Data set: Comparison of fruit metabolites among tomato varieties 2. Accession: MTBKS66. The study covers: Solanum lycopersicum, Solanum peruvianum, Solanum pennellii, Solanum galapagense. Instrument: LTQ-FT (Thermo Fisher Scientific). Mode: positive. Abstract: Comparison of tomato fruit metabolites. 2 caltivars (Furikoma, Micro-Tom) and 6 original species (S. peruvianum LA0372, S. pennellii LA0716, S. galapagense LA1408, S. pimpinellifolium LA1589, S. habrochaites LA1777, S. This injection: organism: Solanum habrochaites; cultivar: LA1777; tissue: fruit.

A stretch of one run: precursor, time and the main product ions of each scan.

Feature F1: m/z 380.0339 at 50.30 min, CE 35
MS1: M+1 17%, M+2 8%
MAJOR: m/z 311.933

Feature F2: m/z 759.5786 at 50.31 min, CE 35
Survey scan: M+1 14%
MAJOR: m/z 280.944, 429.853, 478.246, 496.249
MODERATE: m/z 249.127, 281.995, 501.473, 502.392, 503.609, 716.527

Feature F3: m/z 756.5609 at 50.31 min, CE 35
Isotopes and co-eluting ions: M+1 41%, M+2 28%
MAJOR: m/z 432.660, 495.387, 500.404, 502.331, 615.578, 710.268, 738.486
MODERATE: m/z 601.614, 635.660, 733.894

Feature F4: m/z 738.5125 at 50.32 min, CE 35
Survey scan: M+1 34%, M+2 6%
MAJOR: m/z 597.421

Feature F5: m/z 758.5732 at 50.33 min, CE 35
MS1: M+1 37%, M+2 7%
MAJOR: m/z 496.362
MODERATE: m/z 281.038, 501.440, 502.258, 573.689
MINOR: m/z 221.008, 443.025, 478.553, 695.890, 741.904

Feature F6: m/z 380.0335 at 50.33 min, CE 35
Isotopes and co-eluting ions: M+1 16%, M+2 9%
MAJOR: m/z 311.907

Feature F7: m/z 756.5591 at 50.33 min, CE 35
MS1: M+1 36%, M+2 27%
MAJOR: m/z 496.468, 500.456, 614.379, 615.494
MODERATE: m/z 419.340, 497.548, 601.567, 606.490, 738.517, 739.472

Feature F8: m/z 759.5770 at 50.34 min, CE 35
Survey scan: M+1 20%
MAJOR: m/z 281.037, 479.401, 496.508, 497.495, 502.268, 503.085, 504.041, 576.296, 619.322, 620.089

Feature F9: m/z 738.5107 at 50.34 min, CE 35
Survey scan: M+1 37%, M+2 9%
MAJOR: m/z 597.431

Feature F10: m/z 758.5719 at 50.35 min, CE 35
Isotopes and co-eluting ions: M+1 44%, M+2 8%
MAJOR: m/z 281.198, 478.249, 496.220, 502.531, 573.431, 639.180
MODERATE: m/z 249.080, 341.065, 575.714, 714.665

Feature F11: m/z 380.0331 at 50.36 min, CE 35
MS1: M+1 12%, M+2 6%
MAJOR: m/z 311.896

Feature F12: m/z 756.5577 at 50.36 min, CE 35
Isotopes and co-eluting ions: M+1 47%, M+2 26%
MAJOR: m/z 478.411, 496.412, 499.593, 500.350
MODERATE: m/z 442.188, 520.555, 614.802, 615.547, 625.378, 709.529
